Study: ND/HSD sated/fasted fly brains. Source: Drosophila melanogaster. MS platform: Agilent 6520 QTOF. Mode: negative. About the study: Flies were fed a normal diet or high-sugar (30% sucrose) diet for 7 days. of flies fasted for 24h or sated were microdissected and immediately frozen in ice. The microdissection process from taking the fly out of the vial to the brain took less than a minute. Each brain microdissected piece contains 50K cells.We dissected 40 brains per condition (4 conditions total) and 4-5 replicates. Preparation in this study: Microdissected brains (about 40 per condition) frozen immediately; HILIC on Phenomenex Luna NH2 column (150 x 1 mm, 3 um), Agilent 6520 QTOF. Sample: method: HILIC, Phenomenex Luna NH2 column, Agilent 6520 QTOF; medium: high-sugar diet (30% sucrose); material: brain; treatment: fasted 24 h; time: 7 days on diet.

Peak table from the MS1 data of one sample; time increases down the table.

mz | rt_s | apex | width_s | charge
156.947 | 117 | 1.1e3 | 15 | -
138.941 | 117 | 1.0e3 | 16 | -
637.587 | 117 | 8.3e2 | 29 | -
176.930 | 117 | 7.6e2 | 31 | -
370.265 | 118 | 9.5e2 | 19 | -
352.857 | 118 | 7.4e2 | 18 | -
597.521 | 119 | 1.6e3 | 27 | -
507.487 | 119 | 9.8e2 | 25 | -
622.541 | 119 | 7.0e2 | 14 | -
770.562 | 119 | 6.7e2 | 16 | -
297.047 | 120 | 1.7e3 | 45 | -
698.412 | 120 | 1.7e3 | 15 | -
689.555 | 120 | 1.4e3 | 15 | 1
132.936 | 120 | 1.2e3 | 47 | -
578.569 | 120 | 7.1e2 | 7 | -
446.198 | 121 | 8.6e2 | 28 | -
701.512 | 121 | 7.5e2 | 14 | -
610.552 | 121 | 7.2e2 | 24 | -
194.939 | 122 | 1.9e3 | 30 | -
654.582 | 122 | 1.6e3 | 31 | 1
298.259 | 122 | 1.5e3 | 11 | -
593.583 | 122 | 1.2e3 | 28 | -
285.095 | 122 | 9.4e2 | 7 | -
549.534 | 122 | 9.3e2 | 22 | 1
270.881 | 122 | 7.9e2 | 20 | -
303.202 | 122 | 7.8e2 | 29 | -
134.973 | 122 | 7.7e2 | 29 | -
784.579 | 122 | 7.6e2 | 21 | -
721.480 | 122 | 7.5e2 | 22 | 1
827.606 | 122 | 7.5e2 | 17 | -
585.343 | 122 | 7.5e2 | 7 | -
174.058 | 122 | 6.7e2 | 23 | -
382.252 | 122 | 6.5e2 | 8 | -
698.446 | 123 | 1.6e3 | 19 | -
508.475 | 123 | 1.2e3 | 20 | -
529.461 | 123 | 1.1e3 | 24 | -
567.538 | 123 | 9.0e2 | 14 | -
879.562 | 123 | 7.1e2 | 26 | -
371.067 | 124 | 1.1e3 | 23 | -
596.333 | 124 | 1.1e3 | 11 | 1
828.579 | 124 | 8.9e2 | 16 | 1
834.587 | 124 | 8.8e2 | 22 | -
546.454 | 124 | 8.6e2 | 14 | -
604.522 | 125 | 1.7e3 | 30 | 1
534.486 | 125 | 1.1e3 | 26 | -
562.516 | 125 | 1.0e3 | 24 | -
830.598 | 125 | 9.8e2 | 29 | -
806.575 | 125 | 7.7e2 | 14 | -
568.509 | 125 | 7.6e2 | 19 | -
313.257 | 125 | 7.3e2 | 39 | -
298.046 | 125 | 7.1e2 | 30 | -
358.286 | 125 | 6.8e2 | 10 | -
404.288 | 125 | 6.8e2 | 7 | -
704.467 | 125 | 6.6e2 | 12 | -
240.060 | 126 | 1.6e3 | 35 | -
756.557 | 126 | 1.6e3 | 36 | 1
324.230 | 126 | 1.0e3 | 20 | -
754.559 | 126 | 8.4e2 | 25 | -
696.457 | 126 | 7.8e2 | 9 | -
321.219 | 126 | 6.9e2 | 12 | -
460.331 | 127 | 1.5e3 | 19 | -
293.174 | 127 | 7.5e2 | 29 | -
701.500 | 127 | 7.5e2 | 15 | -
578.562 | 127 | 7.4e2 | 9 | -
333.229 | 127 | 6.6e2 | 9 | -
293.229 | 128 | 1.8e3 | 17 | -
616.515 | 128 | 1.3e3 | 23 | -
370.259 | 128 | 1.3e3 | 22 | -
224.029 | 128 | 1.3e3 | 32 | -
832.586 | 128 | 1.2e3 | 16 | -
673.480 | 128 | 1.1e3 | 28 | 1
631.556 | 128 | 1.1e3 | 16 | -
545.456 | 128 | 1.0e3 | 24 | -
98.952 | 128 | 9.9e2 | 35 | -
315.075 | 128 | 9.3e2 | 7 | -
389.279 | 128 | 9.3e2 | 10 | -
284.274 | 128 | 9.1e2 | 11 | -
170.118 | 128 | 8.7e2 | 22 | -
321.215 | 128 | 7.3e2 | 23 | -
538.517 | 129 | 1.4e3 | 13 | 1
314.080 | 129 | 1.4e3 | 27 | -
725.510 | 129 | 1.0e3 | 27 | -
546.460 | 129 | 9.8e2 | 23 | -
373.049 | 129 | 9.7e2 | 33 | -
723.493 | 129 | 9.7e2 | 16 | 1
813.549 | 129 | 9.5e2 | 22 | -
334.308 | 129 | 7.0e2 | 22 | -
166.042 | 129 | 6.8e2 | 12 | -
256.238 | 129 | 6.6e2 | 22 | -
578.341 | 129 | 6.6e2 | 15 | -
582.535 | 129 | 6.4e2 | 21 | -
711.302 | 130 | 1.6e3 | 24 | -
290.213 | 130 | 1.4e3 | 19 | -
277.227 | 130 | 1.2e3 | 24 | -
758.564 | 130 | 1.2e3 | 36 | -
402.312 | 130 | 1.0e3 | 20 | -
267.107 | 130 | 8.8e2 | 13 | -
782.564 | 130 | 8.3e2 | 21 | 1
364.359 | 130 | 7.8e2 | 14 | -
618.518 | 130 | 7.8e2 | 29 | -
